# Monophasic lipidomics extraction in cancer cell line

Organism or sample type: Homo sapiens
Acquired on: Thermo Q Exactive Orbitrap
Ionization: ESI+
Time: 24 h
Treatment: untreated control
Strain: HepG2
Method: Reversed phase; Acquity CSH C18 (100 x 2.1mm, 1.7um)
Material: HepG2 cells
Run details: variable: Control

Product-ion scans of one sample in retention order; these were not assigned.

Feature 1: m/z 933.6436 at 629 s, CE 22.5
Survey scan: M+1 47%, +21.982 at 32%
| 质荷比 | 相对强度 |
| ---: | ---: |
| 776.5921 | 100 |
| 835.6658 | 98 |
| 652.6041 | 79 |
| 918.5052 | 12 |
| 737.4716 | 12 |
| 411.0486 | 12 |
| 496.2603 | 11 |
| 181.2161 | 10 |
| 92.1030 | 10 |
| 160.8358 | 10 |
| 898.4717 | 10 |
| 230.2833 | 9 |
| 190.8297 | 9 |

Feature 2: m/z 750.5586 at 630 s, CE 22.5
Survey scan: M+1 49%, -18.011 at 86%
| 质荷比 | 相对强度 |
| ---: | ---: |
| 88.1121 | 100 |
| 551.6407 | 4 |
| 235.1676 | 3 |
| 648.8851 | 3 |
| 101.9922 | 3 |
| 162.1647 | 3 |

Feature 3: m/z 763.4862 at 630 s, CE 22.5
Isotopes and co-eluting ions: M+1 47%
| 质荷比 | 相对强度 |
| ---: | ---: |
| 142.9481 | 100 |
| 184.0732 | 21 |
| 643.5308 | 15 |
| 88.1125 | 3 |
| 713.0070 | 2 |
| 560.1136 | 2 |
| 540.9598 | 2 |
| 297.0075 | 2 |
| 372.2416 | 2 |
| 391.2183 | 2 |
| 416.8033 | 2 |
| 130.1607 | 2 |
| 62.0424 | 2 |
| 387.7837 | 2 |
| 74.9880 | 2 |
| 73.0110 | 2 |

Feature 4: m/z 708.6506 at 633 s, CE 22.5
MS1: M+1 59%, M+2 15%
| 质荷比 | 相对强度 |
| ---: | ---: |
| 88.1121 | 100 |
| 114.0664 | 16 |
| 102.1274 | 2 |
| 409.4787 | 2 |
| 88.0761 | 1 |
| 431.1999 | 1 |
| 92.1236 | 1 |
| 699.8671 | 1 |
| 103.1117 | 1 |
| 56.9885 | 1 |

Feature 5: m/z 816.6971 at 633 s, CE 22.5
| 质荷比 | 相对强度 |
| ---: | ---: |
| 184.0732 | 100 |
| 185.0767 | 11 |
| 186.0781 | 5 |
| 788.9433 | 1 |

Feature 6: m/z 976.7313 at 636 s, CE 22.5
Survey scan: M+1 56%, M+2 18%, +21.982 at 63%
| 质荷比 | 相对强度 |
| ---: | ---: |
| 616.6034 | 100 |
| 264.2685 | 96 |
| 634.6127 | 70 |
| 604.6050 | 28 |
| 252.2682 | 16 |
| 618.6140 | 15 |
| 282.2794 | 5 |
| 734.1500 | 5 |
| 250.2537 | 5 |
| 803.8932 | 5 |
| 135.1394 | 3 |

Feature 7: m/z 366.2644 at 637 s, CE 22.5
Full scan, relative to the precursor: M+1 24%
| 质荷比 | 相对强度 |
| ---: | ---: |
| 88.1121 | 100 |

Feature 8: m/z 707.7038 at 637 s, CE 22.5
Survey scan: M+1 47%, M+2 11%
| 质荷比 | 相对强度 |
| ---: | ---: |
| 88.1121 | 100 |
| 184.0735 | 1 |
| 656.9537 | 1 |
| 497.0217 | 1 |

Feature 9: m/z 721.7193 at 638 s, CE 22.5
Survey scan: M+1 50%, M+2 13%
| 质荷比 | 相对强度 |
| ---: | ---: |
| 102.1277 | 100 |
| 88.1120 | 2 |
| 60.0810 | 1 |

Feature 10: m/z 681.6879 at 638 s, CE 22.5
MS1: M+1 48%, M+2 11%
| 质荷比 | 相对强度 |
| ---: | ---: |
| 88.1121 | 100 |

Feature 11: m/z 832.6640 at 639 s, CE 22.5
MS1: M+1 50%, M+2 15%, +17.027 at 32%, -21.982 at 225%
| 质荷比 | 相对强度 |
| ---: | ---: |
| 832.6632 | 100 |
| 184.0742 | 5 |
| 88.1123 | 1 |
| 388.8828 | 1 |
| 450.2655 | 1 |
| 391.9957 | 1 |
| 88.0412 | 1 |
| 221.0729 | 1 |
| 342.3167 | 1 |
| 101.0935 | 1 |

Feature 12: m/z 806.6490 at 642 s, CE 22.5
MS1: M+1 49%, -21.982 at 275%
| 质荷比 | 相对强度 |
| ---: | ---: |
| 806.6480 | 100 |
| 184.0734 | 1 |
| 88.1123 | 1 |
| 102.1278 | 1 |
| 118.0925 | 1 |
| 651.6765 | 1 |
| 379.6880 | 1 |
| 478.9202 | 1 |
| 60.9252 | 1 |

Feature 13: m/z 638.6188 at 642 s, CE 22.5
| 质荷比 | 相对强度 |
| ---: | ---: |
| 603.5335 | 100 |
| 339.2888 | 71 |
| 313.2733 | 47 |
| 365.3050 | 32 |
| 341.3043 | 27 |
| 264.2683 | 27 |
| 576.5708 | 25 |
| 337.2731 | 22 |
| 236.2372 | 20 |
| 81.0700 | 4 |
| 83.0857 | 4 |
| 67.0597 | 4 |
| 123.1171 | 4 |
| 265.2524 | 3 |
| 88.1121 | 3 |
| 67.0544 | 3 |
| 367.3201 | 3 |
| 95.0855 | 3 |
| 558.5620 | 3 |
| 247.2417 | 2 |
| 282.2775 | 2 |
| 71.0856 | 2 |

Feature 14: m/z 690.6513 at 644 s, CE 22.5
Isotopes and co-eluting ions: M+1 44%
| 质荷比 | 相对强度 |
| ---: | ---: |
| 262.2528 | 100 |
| 628.6013 | 53 |
| 610.5832 | 11 |
| 217.2073 | 10 |
| 340.4070 | 9 |
| 533.8184 | 9 |
| 642.4598 | 9 |
| 87.0073 | 8 |
| 102.9577 | 8 |
| 535.0379 | 8 |
| 151.9272 | 8 |
| 236.0235 | 8 |
| 197.9757 | 7 |
| 130.9196 | 7 |
| 107.0904 | 7 |

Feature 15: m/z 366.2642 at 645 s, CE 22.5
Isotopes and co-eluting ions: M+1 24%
| 质荷比 | 相对强度 |
| ---: | ---: |
| 88.1121 | 100 |
| 91.2351 | 1 |

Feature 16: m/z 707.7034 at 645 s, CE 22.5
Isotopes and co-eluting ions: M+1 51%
| 质荷比 | 相对强度 |
| ---: | ---: |
| 88.1121 | 100 |

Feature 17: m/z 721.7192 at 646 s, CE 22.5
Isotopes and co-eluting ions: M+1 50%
| 质荷比 | 相对强度 |
| ---: | ---: |
| 102.1277 | 100 |
| 60.0811 | 4 |
| 88.1119 | 1 |
| 69.0145 | 1 |

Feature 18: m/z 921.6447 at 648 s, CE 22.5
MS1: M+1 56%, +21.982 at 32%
| 质荷比 | 相对强度 |
| ---: | ---: |
| 823.6660 | 100 |
| 764.5936 | 95 |
| 640.6001 | 42 |
| 86.0967 | 5 |
| 184.0742 | 5 |
| 84.9557 | 4 |
| 296.8139 | 4 |
| 374.3532 | 4 |
| 280.1469 | 4 |
| 220.1971 | 4 |
| 70.0427 | 3 |
| 69.9559 | 3 |

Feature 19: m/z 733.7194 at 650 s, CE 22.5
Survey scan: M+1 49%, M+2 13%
| 质荷比 | 相对强度 |
| ---: | ---: |
| 88.1121 | 100 |
| 184.0735 | 24 |
| 114.0662 | 3 |
| 185.0767 | 2 |
| 372.9546 | 2 |
| 204.1432 | 2 |
| 221.1646 | 2 |
| 121.1029 | 2 |

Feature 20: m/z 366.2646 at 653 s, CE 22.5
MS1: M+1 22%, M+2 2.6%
| 质荷比 | 相对强度 |
| ---: | ---: |
| 88.1121 | 100 |
| 91.2352 | 1 |

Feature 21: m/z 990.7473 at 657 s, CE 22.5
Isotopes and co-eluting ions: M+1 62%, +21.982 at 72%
| 质荷比 | 相对强度 |
| ---: | ---: |
| 264.2688 | 100 |
| 630.6174 | 73 |
| 648.6283 | 64 |
| 618.6169 | 25 |
| 252.2679 | 20 |
| 282.2781 | 7 |
| 384.3842 | 5 |
| 632.6351 | 5 |
| 102.1280 | 5 |
| 582.4466 | 4 |
| 378.1340 | 4 |
| 200.8173 | 4 |
| 97.0202 | 4 |

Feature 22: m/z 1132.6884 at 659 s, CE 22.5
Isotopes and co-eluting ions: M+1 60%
| 质荷比 | 相对强度 |
| ---: | ---: |
| 1012.7264 | 100 |
| 1012.5220 | 3 |
| 580.6992 | 3 |
| 481.3242 | 3 |
| 576.6780 | 3 |
| 418.9659 | 2 |
| 126.8543 | 2 |
| 100.9379 | 2 |
| 334.1800 | 2 |

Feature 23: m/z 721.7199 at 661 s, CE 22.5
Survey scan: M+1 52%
| 质荷比 | 相对强度 |
| ---: | ---: |
| 88.1121 | 100 |
| 91.2362 | 7 |
| 91.2301 | 2 |
| 102.1280 | 1 |

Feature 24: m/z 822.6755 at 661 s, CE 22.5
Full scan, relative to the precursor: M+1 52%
| 质荷比 | 相对强度 |
| ---: | ---: |
| 184.0732 | 100 |
| 822.6680 | 5 |
| 568.0944 | 1 |
| 315.8032 | 1 |
| 377.7296 | 1 |
| 368.0320 | 1 |
| 73.0476 | 1 |
| 195.8193 | 1 |

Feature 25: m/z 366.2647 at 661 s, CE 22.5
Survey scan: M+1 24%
| 质荷比 | 相对强度 |
| ---: | ---: |
| 88.1121 | 100 |

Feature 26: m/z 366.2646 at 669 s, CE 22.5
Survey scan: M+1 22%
| 质荷比 | 相对强度 |
| ---: | ---: |
| 88.1121 | 100 |
| 91.2315 | 1 |
| 91.2371 | 1 |

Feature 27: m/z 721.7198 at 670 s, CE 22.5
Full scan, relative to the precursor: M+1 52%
| 质荷比 | 相对强度 |
| ---: | ---: |
| 88.1121 | 100 |
| 91.2335 | 4 |
| 308.0302 | 2 |
| 127.3406 | 2 |
| 57.1519 | 2 |
| 145.9887 | 2 |
| 125.4456 | 2 |
| 145.4180 | 2 |
| 71.7466 | 2 |
| 67.1549 | 2 |

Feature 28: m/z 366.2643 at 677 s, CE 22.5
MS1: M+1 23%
| 质荷比 | 相对强度 |
| ---: | ---: |
| 88.1121 | 100 |
| 91.2327 | 1 |

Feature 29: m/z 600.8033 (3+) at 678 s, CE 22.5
| 质荷比 | 相对强度 |
| ---: | ---: |
| 404.8474 | 100 |
| 386.8379 | 17 |
| 980.8148 | 5 |
| 669.6768 | 5 |
| 533.7126 | 4 |
| 653.6958 | 4 |
| 284.8874 | 4 |
| 384.6222 | 4 |
| 379.8737 | 3 |
| 322.1444 | 3 |
| 201.1531 | 3 |
| 225.4387 | 3 |
| 264.5246 | 3 |
| 143.2875 | 2 |
| 128.9292 | 2 |

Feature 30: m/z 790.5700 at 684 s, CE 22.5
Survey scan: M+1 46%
| 质荷比 | 相对强度 |
| ---: | ---: |
| 142.9480 | 100 |
| 670.6116 | 80 |
| 496.8064 | 14 |
| 398.8268 | 5 |
| 184.0730 | 4 |
| 715.3212 | 4 |
| 414.7785 | 4 |
| 105.0645 | 4 |
| 538.9781 | 3 |
| 182.0561 | 3 |
| 327.8969 | 3 |
| 160.9505 | 3 |
| 100.0257 | 3 |
| 193.0245 | 3 |

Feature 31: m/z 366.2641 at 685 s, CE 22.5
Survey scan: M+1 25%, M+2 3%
| 质荷比 | 相对强度 |
| ---: | ---: |
| 88.1121 | 100 |

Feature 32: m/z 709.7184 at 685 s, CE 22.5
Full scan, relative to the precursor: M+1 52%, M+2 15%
| 质荷比 | 相对强度 |
| ---: | ---: |
| 88.1121 | 100 |
| 264.2683 | 2 |

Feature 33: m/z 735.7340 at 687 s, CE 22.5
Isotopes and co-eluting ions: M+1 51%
| 质荷比 | 相对强度 |
| ---: | ---: |
| 88.1121 | 100 |
| 264.2685 | 2 |
| 114.0662 | 2 |
| 630.6162 | 2 |

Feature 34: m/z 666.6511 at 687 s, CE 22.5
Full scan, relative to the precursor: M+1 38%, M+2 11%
| 质荷比 | 相对强度 |
| ---: | ---: |
| 264.2684 | 100 |
| 604.6061 | 70 |
| 631.5634 | 12 |
| 282.2799 | 8 |
| 586.5873 | 7 |
| 341.3054 | 7 |
| 394.1491 | 5 |
| 331.3298 | 5 |
| 56.0526 | 4 |

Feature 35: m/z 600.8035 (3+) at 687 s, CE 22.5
| 质荷比 | 相对强度 |
| ---: | ---: |
| 404.8472 | 100 |
| 386.8380 | 18 |
| 502.8196 | 4 |
| 284.8886 | 4 |
| 589.1078 | 4 |
| 356.7267 | 3 |
| 382.8661 | 3 |
| 177.7926 | 2 |

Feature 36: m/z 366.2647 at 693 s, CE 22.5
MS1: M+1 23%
| 质荷比 | 相对强度 |
| ---: | ---: |
| 88.1121 | 100 |

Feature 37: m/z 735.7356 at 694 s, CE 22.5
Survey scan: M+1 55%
| 质荷比 | 相对强度 |
| ---: | ---: |
| 88.1121 | 100 |
| 184.0733 | 1 |
| 90.9774 | 1 |

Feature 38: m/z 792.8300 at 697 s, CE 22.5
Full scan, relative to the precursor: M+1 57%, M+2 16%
| 质荷比 | 相对强度 |
| ---: | ---: |
| 88.1121 | 100 |
| 705.7290 | 16 |
| 557.7339 | 3 |
| 384.2374 | 3 |
| 588.3697 | 3 |
| 409.2933 | 2 |
| 403.8868 | 2 |
| 97.8572 | 2 |
| 132.0887 | 2 |

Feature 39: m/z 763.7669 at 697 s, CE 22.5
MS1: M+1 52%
| 质荷比 | 相对强度 |
| ---: | ---: |
| 102.1278 | 100 |
| 60.0810 | 2 |
| 274.9532 | 2 |
| 102.0835 | 2 |
| 146.0943 | 2 |
| 363.3956 | 2 |
| 118.0913 | 1 |

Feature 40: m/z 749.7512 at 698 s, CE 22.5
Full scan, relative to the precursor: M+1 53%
| 质荷比 | 相对强度 |
| ---: | ---: |
| 88.1121 | 100 |
| 102.1279 | 11 |
| 278.2853 | 1 |

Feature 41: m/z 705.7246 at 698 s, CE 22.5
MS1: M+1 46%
| 质荷比 | 相对强度 |
| ---: | ---: |
| 705.7221 | 100 |
| 184.1344 | 17 |
| 436.4153 | 16 |
| 270.3162 | 16 |
| 435.4322 | 9 |
| 166.1239 | 6 |
| 127.9485 | 4 |
| 613.0712 | 4 |
| 184.0742 | 4 |
| 614.8277 | 4 |
| 340.8613 | 4 |
| 52.9899 | 3 |

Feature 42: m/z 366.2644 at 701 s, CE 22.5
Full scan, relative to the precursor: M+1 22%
| 质荷比 | 相对强度 |
| ---: | ---: |
| 88.1121 | 100 |
| 91.2358 | 3 |

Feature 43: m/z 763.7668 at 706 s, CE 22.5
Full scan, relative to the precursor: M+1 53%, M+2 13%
| 质荷比 | 相对强度 |
| ---: | ---: |
| 102.1277 | 100 |
| 88.1122 | 4 |
| 131.1089 | 2 |
| 85.9047 | 2 |
| 114.0677 | 2 |

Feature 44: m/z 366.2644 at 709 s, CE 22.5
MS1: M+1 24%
| 质荷比 | 相对强度 |
| ---: | ---: |
| 88.1121 | 100 |
| 91.2343 | 2 |

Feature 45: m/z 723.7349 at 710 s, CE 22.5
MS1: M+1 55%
| 质荷比 | 相对强度 |
| ---: | ---: |
| 88.1121 | 100 |
| 264.2696 | 2 |
| 618.6176 | 1 |

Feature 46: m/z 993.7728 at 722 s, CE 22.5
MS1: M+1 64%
| 质荷比 | 相对强度 |
| ---: | ---: |
| 674.5186 | 100 |
| 201.1637 | 85 |
| 93.0704 | 65 |
| 965.3057 | 59 |
| 924.5958 | 56 |
| 91.0547 | 54 |
| 95.0852 | 53 |
| 515.2654 | 52 |
| 286.2299 | 48 |

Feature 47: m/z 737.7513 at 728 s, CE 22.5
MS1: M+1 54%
| 质荷比 | 相对强度 |
| ---: | ---: |
| 88.1121 | 100 |
| 264.2691 | 1 |

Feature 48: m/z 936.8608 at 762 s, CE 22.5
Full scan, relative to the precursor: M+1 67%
| 质荷比 | 相对强度 |
| ---: | ---: |
| 88.1121 | 100 |
| 678.2864 | 3 |
| 719.2663 | 3 |
| 398.4118 | 3 |
| 105.0078 | 2 |

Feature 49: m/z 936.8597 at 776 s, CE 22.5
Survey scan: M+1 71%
| 质荷比 | 相对强度 |
| ---: | ---: |
| 88.1121 | 100 |
| 920.9082 | 4 |
| 910.6378 | 3 |
| 362.8354 | 3 |
| 834.4900 | 3 |
| 556.4828 | 3 |
| 690.8116 | 3 |
| 87.9894 | 3 |
| 201.9824 | 3 |
| 88.0274 | 3 |

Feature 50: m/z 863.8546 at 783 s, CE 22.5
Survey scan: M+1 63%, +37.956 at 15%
| 质荷比 | 相对强度 |
| ---: | ---: |
| 88.1121 | 100 |
| 102.1279 | 7 |
| 265.1355 | 2 |
| 291.2285 | 2 |

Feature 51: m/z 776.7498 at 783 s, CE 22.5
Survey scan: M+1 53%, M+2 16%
| 质荷比 | 相对强度 |
| ---: | ---: |
| 522.5239 | 100 |
| 494.4928 | 36 |
| 540.5333 | 32 |
| 758.7326 | 21 |
| 256.2639 | 18 |
| 284.2962 | 16 |
| 504.5121 | 10 |
| 512.5018 | 8 |
| 266.2851 | 8 |
| 484.2585 | 8 |
| 538.5175 | 7 |
| 302.3043 | 6 |
| 547.6201 | 6 |
| 625.3745 | 6 |
| 262.7185 | 6 |
| 382.7272 | 5 |
| 496.0167 | 5 |

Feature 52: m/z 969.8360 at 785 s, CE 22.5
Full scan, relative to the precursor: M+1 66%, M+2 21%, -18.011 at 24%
| 质荷比 | 相对强度 |
| ---: | ---: |
| 184.0732 | 100 |
| 651.8860 | 2 |
| 678.8941 | 2 |
| 659.2656 | 2 |
| 475.7875 | 2 |
| 413.9840 | 2 |
| 141.9530 | 2 |

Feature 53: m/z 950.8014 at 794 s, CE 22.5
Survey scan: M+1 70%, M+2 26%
| 质荷比 | 相对强度 |
| ---: | ---: |
| 88.1121 | 100 |
| 629.5338 | 6 |
| 851.3689 | 4 |
| 628.5383 | 4 |
| 342.3072 | 4 |
| 466.2955 | 3 |
| 265.8318 | 3 |
| 147.9526 | 3 |
| 230.2006 | 3 |
| 201.1330 | 3 |
| 67.0612 | 3 |
| 102.1278 | 3 |
| 67.0545 | 3 |

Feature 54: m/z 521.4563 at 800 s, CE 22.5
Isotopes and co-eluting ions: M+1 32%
| 质荷比 | 相对强度 |
| ---: | ---: |
| 521.4554 | 100 |
| 85.1012 | 7 |
| 155.8295 | 7 |
| 211.2047 | 7 |
| 252.9493 | 7 |
| 453.8600 | 6 |
| 121.1015 | 6 |
| 491.8195 | 6 |
| 453.7723 | 6 |
| 57.0703 | 6 |
| 332.9280 | 6 |
| 58.9768 | 6 |
| 77.0414 | 6 |
| 219.9861 | 5 |
| 296.2212 | 5 |
| 88.0379 | 5 |
| 51.9058 | 5 |
| 61.8905 | 5 |

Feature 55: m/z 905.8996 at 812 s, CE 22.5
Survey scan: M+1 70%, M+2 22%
| 质荷比 | 相对强度 |
| ---: | ---: |
| 102.1277 | 100 |
| 91.2343 | 6 |
| 211.6398 | 2 |
| 331.5025 | 2 |
| 172.4602 | 2 |
| 350.2300 | 2 |
| 180.7634 | 2 |
| 166.7426 | 2 |
| 331.9832 | 2 |
| 73.6963 | 1 |
| 69.5047 | 1 |

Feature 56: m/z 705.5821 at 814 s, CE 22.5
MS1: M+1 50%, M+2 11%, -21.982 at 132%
| 质荷比 | 相对强度 |
| ---: | ---: |
| 705.5818 | 100 |
| 395.1662 | 2 |
| 249.8616 | 2 |
| 489.7599 | 2 |
| 170.9647 | 2 |
| 51.0005 | 2 |

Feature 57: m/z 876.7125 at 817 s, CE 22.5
| 质荷比 | 相对强度 |
| ---: | ---: |
| 88.1121 | 100 |
| 876.7126 | 21 |
| 102.1276 | 7 |
| 408.2525 | 1 |

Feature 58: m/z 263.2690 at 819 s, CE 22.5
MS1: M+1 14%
| 质荷比 | 相对强度 |
| ---: | ---: |
| 132.1382 | 100 |
| 164.9300 | 61 |
| 142.9483 | 11 |
| 244.8960 | 10 |
| 146.1540 | 1 |
| 217.0996 | 1 |

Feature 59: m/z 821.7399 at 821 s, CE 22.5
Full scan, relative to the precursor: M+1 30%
| 质荷比 | 相对强度 |
| ---: | ---: |
| 550.4888 | 100 |
| 548.4745 | 69 |
| 549.4827 | 56 |
| 576.5000 | 52 |
| 522.4595 | 28 |
| 547.4675 | 23 |
| 521.4561 | 19 |
| 480.1713 | 15 |
| 575.4988 | 14 |
| 271.8788 | 13 |
| 95.0854 | 13 |
| 540.2274 | 12 |
| 125.9525 | 10 |
| 90.0864 | 10 |

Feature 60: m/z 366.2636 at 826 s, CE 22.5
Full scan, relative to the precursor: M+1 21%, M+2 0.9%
| 质荷比 | 相对强度 |
| ---: | ---: |
| 88.1121 | 100 |
